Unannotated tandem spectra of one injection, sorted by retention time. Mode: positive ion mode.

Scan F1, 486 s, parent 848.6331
257.2461:6 265.1651:6 299.2592:9 301.2746:34 301.9013:4 302.2798:4 309.1904:7 345.3008:3 352.8978:8 353.2174:5 389.3224:5 397.2416:5 419.2239:3 425.2732:4 430.9146:9 443.2076:6 487.2276:3 531.2612:3 539.4164:3 575.2833:11 576.2905:2 593.5510:4 664.6216:2 682.6376:4 697.5082:6 715.5223:3 755.5546:9 756.5555:3 757.5580:2 796.5219:4 798.4928:7 798.9987:10 799.4990:4 831.6069:15 832.6105:4 848.6326:100

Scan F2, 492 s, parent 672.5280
257.2481:42 258.2521:10 265.1645:16 267.1799:7 301.2745:100 302.2782:26 309.1905:17 325.2255:5 337.2229:4 345.3008:5 353.2178:5 389.3265:5 399.1783:6 407.3383:6 411.2591:15 451.3620:6 478.3772:4 521.4060:6 539.4155:8 579.4484:17 580.4479:8 598.4630:7 622.3914:7 622.8947:8 655.4999:23 656.5068:8 672.5266:50

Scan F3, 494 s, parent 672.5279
257.2484:45 258.2518:12 265.1644:16 266.1689:4 301.2744:100 302.2780:31 309.1914:18 345.3020:6 353.2176:8 389.3271:4 399.1779:7 411.2592:12 451.3631:5 521.4031:5 522.4069:4 539.4165:9 579.4471:19 580.4521:12 622.3918:7 622.8937:8 655.5004:27 656.5031:16 657.5060:4 672.5270:74

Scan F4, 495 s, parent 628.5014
257.2493:40 258.2520:7 265.1658:15 281.1951:7 301.2750:100 302.2776:26 309.1910:12 345.3033:5 357.1472:8 367.2342:11 407.3363:8 495.3906:5 496.3906:8 535.4205:19 536.4271:8 553.4289:5 578.3654:8 578.8587:5 611.4738:23 612.4754:14 628.5005:41

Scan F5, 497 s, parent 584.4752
257.2485:66 258.2529:16 265.1646:17 279.1821:5 301.2747:100 302.2780:24 323.2077:25 324.2118:6 345.3012:11 363.3112:12 399.2573:7 451.3625:6 491.3954:17 492.3973:5 509.4044:10 510.4055:5 534.3420:5 567.4504:15 568.4499:12 581.3335:6 584.4737:21

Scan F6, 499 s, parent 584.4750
257.2477:54 258.2514:12 265.1661:19 301.2743:100 302.2777:25 303.2784:5 311.1269:4 323.2070:12 324.2083:4 345.2999:9 363.3105:7 389.3239:6 433.3516:5 451.3629:7 491.3952:18 567.4467:28 568.4523:8 584.4749:15

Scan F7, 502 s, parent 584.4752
149.0356:7 257.2480:70 258.2505:15 265.1661:26 301.2746:100 302.2772:31 303.2821:8 323.2061:29 345.3021:9 363.3081:16 364.3129:8 423.1938:11 430.9109:10 433.3521:12 446.8850:16 449.3474:11 491.3959:17 567.4474:23 568.4523:9 580.3287:8 581.3284:11 584.4742:35

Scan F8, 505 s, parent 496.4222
141.1265:9 163.1459:10 197.8858:10 257.2473:96 258.2517:16 275.2568:11 293.1988:9 301.2751:49 302.2770:24 345.3007:10 353.2676:12 357.1471:100 357.9027:10 358.1503:35 362.9292:17 403.3394:20 421.3532:24 479.3955:32 480.3998:18 494.5687:18

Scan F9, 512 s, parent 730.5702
257.2482:43 258.2524:14 265.1651:18 267.1815:7 301.2744:100 302.2773:24 309.1912:15 325.2225:4 345.3014:7 353.2185:11 411.2594:13 433.3520:5 451.3631:6 477.3778:4 521.4055:9 539.4156:9 579.4487:21 580.4504:9 713.5435:13 714.5456:11 730.5699:84

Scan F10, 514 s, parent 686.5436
257.2481:30 258.2516:9 265.1660:10 281.1958:6 301.2743:100 302.2777:20 309.1909:15 345.3003:4 367.2329:7 389.3266:6 477.3794:6 495.3890:6 535.4210:21 536.4229:6 669.5162:13 670.5178:6 686.5422:37

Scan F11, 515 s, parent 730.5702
257.2480:50 258.2514:12 265.1664:14 301.2742:100 302.2766:22 309.1908:17 345.3025:7 353.2170:10 367.2305:5 369.2965:6 389.3268:9 411.2585:10 412.2655:5 430.9134:6 433.3524:9 477.3816:6 521.4053:10 539.4161:11 579.4476:23 580.4517:10 713.5428:15 714.5438:9 730.5691:72

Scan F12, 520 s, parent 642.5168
257.2483:68 258.2523:12 265.1652:21 283.2648:4 301.2740:100 302.2773:22 307.2118:4 323.2069:22 345.3007:12 346.3031:5 371.1650:5 389.3286:5 433.3529:6 451.3658:5 452.3656:5 491.3954:19 492.3979:10 625.4899:14 626.4943:7 639.4111:8 640.5936:4 642.5161:24

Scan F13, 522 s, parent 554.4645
257.2480:100 258.2513:20 301.2740:55 302.2764:10 345.2994:11 357.1467:7 361.2946:4 363.3102:14 403.3420:38 404.3470:8 422.3591:4 479.3942:6 537.4361:14 538.4422:5 550.6304:10 551.3553:14 554.4638:5

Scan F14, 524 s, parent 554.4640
257.2478:100 258.2513:22 301.2739:58 302.2775:14 345.3003:8 359.3173:4 363.3113:10 403.3420:42 404.3465:10 537.4366:14 550.6290:7 551.3553:14 551.6331:7 552.3589:6 554.4636:5

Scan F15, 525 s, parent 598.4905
257.2484:33 279.1814:20 280.1817:6 301.2740:100 302.2769:32 303.2819:5 319.2847:5 389.3291:6 407.3378:5 447.3698:13 448.3707:7 581.4612:11 582.4715:6 594.5536:5 595.3839:11 596.3831:5 598.4894:10

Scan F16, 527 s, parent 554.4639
242.0188:10 257.2479:100 258.2531:22 259.2537:7 293.1968:5 301.2732:73 302.2767:17 333.1840:4 345.3004:17 352.9003:5 355.0689:5 357.1468:9 361.2935:4 363.3103:6 371.2297:5 403.3415:43 404.3469:13 413.2671:4 421.3536:6 422.3574:6 479.3984:7 537.4355:16 550.6288:19 551.3571:17 551.4615:4 551.6313:13 552.3615:6 552.5623:4 552.6332:7 554.4646:11

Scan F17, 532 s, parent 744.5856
257.2482:33 258.2516:8 265.1650:11 281.1962:6 301.2745:100 302.2781:19 309.1911:13 345.3001:7 367.2328:9 389.3261:6 477.3804:7 495.3895:6 535.4213:26 536.4246:10 727.5590:13 728.5621:4 744.5848:63

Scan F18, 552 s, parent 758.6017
257.2481:57 258.2514:15 265.1651:23 266.1687:4 301.2741:100 302.2774:17 323.2066:18 345.3010:18 346.3023:5 352.8983:12 433.3537:8 451.3636:6 491.3948:32 492.3987:11 741.5709:11 742.5788:5 758.6006:70

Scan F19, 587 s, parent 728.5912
265.1648:14 285.2793:100 286.2830:21 323.2061:9 329.3053:51 330.3085:16 373.3319:8 391.3435:5 461.3816:6 479.3952:6 519.4259:18 520.4293:7 711.5607:8 728.5900:30

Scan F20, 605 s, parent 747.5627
329.3062:1 351.2247:1 380.2459:2 389.2506:1 409.2675:2 409.7680:1 438.2882:2 438.7888:1 447.2937:1 467.3107:2 467.8112:1 496.3305:1 496.8314:1 525.3501:1 525.8537:1 554.3730:1 563.3751:1 583.3929:1 679.4615:1 737.5059:1 744.8459:16 745.1801:20 745.5145:12 745.8487:6 747.5623:100

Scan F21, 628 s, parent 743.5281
247.8302:31 248.1644:25 267.1769:29 273.1875:37 302.2082:38 313.2000:20 380.2470:55 389.2514:33 409.2674:89 409.7691:32 427.2987:20 429.2824:21 438.2879:100 438.7900:46 447.2934:70 467.3091:71 467.8123:44 496.3308:60 496.8339:45 505.3348:61 506.3367:20 525.3515:51 525.8545:33 545.3665:20 554.3721:43 554.8740:31 563.3776:43 583.3934:40 583.8964:20 603.4096:21 612.4142:22 621.4194:43 679.4622:47 680.4658:22 737.5037:61 738.5043:26

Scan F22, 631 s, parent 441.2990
315.1570:14 317.0695:2 344.1565:2 353.1884:2 385.1773:4 409.1572:2 437.3992:2 438.3724:3 438.4076:6 439.2979:7 439.3380:7 439.3773:3 439.5089:3 441.2994:100

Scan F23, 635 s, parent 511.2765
406.3116:9 417.1735:5 470.2488:100 471.2527:34 472.2477:37 473.2511:9 488.2595:35 489.2634:13 490.2591:13 498.2554:16 499.2584:7 500.2537:7 507.3307:20 508.3331:11 508.5829:6 509.3830:5 509.4549:22 511.2763:11

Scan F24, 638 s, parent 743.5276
247.8296:47 273.1871:63 302.2090:37 305.8717:25 331.2292:34 351.2241:35 371.2417:29 380.2466:50 380.7491:30 389.2528:47 409.2673:85 409.7686:27 410.2711:23 437.2800:23 438.2889:90 438.7906:59 447.2935:62 467.3087:100 467.8114:27 487.3243:25 496.3302:62 496.8336:49 505.3361:55 525.3520:40 525.8531:43 545.3674:25 554.3730:36 554.8749:24 563.3778:63 583.3964:43 583.8950:24 612.4145:26 621.4207:33 679.4630:55 737.5036:70 738.5063:34

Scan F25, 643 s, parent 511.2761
406.3108:6 470.2490:100 471.2526:29 472.2474:35 473.2504:7 488.2591:24 489.2623:8 490.2580:11 498.2546:13 499.2590:5 500.2533:6 511.2757:10

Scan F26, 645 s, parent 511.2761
406.3113:6 470.2490:100 471.2528:30 472.2479:34 473.2509:8 488.2599:29 489.2625:9 490.2589:11 498.2552:13 499.2585:5 500.2538:6 507.3305:8 511.2746:11

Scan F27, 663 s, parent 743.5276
273.1874:8 302.2087:12 331.2101:10 342.2206:9 351.2245:10 371.2401:10 380.2475:29 380.7480:11 389.2520:16 409.2685:39 409.7683:17 429.2840:9 438.2889:39 438.7900:14 447.2932:27 467.3090:47 467.8104:22 496.3306:41 496.8318:24 505.3359:18 525.3513:34 525.8546:18 554.3728:22 554.8751:11 563.3775:24 583.3929:18 583.8950:10 611.4085:9 612.4158:15 621.4194:24 622.4225:8 679.4619:30 680.4661:17 737.5049:29 738.5090:9 741.5087:100

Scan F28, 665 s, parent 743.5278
244.1660:12 247.8307:24 267.1773:15 273.1884:18 302.2092:14 313.1981:13 380.2458:38 380.7466:17 389.2513:28 409.2671:44 409.7701:18 437.2799:15 438.2889:57 438.7908:30 447.2934:39 467.3092:39 467.8108:30 496.3306:50 496.8323:26 505.3372:20 525.3502:35 525.8531:25 554.3736:19 563.3783:18 564.3804:12 583.3934:16 583.8959:13 612.4133:16 621.4220:20 641.4322:15 679.4626:18 737.5045:31 738.5077:15 739.4900:16 741.5089:100 743.5175:14

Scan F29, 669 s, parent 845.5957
244.1670:8 273.1879:12 302.2084:5 331.2101:7 331.2280:5 389.2522:26 390.2556:5 445.2762:5 447.2936:35 448.2980:8 503.3206:7 505.3354:37 506.3398:7 561.3630:12 563.3781:41 564.3806:14 619.4052:10 621.4203:49 622.4251:20 677.4478:10 678.4486:5 679.4626:51 680.4651:20 681.4687:6 735.4899:16 737.5041:51 738.5092:18 739.5089:5 793.5303:16 794.5375:7 795.5466:47 796.5497:17 797.5546:5 827.5640:7 827.9021:5 845.5877:100

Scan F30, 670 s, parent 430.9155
294.9392:6 311.2951:17 312.3013:4 427.3371:6 428.3437:4 429.2857:5 429.3198:100

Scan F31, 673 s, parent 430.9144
251.9500:7 294.9410:11 309.2805:8 311.2950:19 312.3000:4 427.2903:4 427.3397:6 428.3418:6 429.3189:100

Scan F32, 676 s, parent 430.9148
257.0259:5 294.9402:10 309.2795:61 310.2821:22 310.3048:5 311.2950:100 312.2972:27 331.0835:5 365.1032:11 427.3398:13 428.3436:6 428.3738:12 429.3187:77 429.3562:7

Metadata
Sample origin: Fungus (unidentified, possibly Aspergillus)
Sample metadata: setting: brine lake
MassIVE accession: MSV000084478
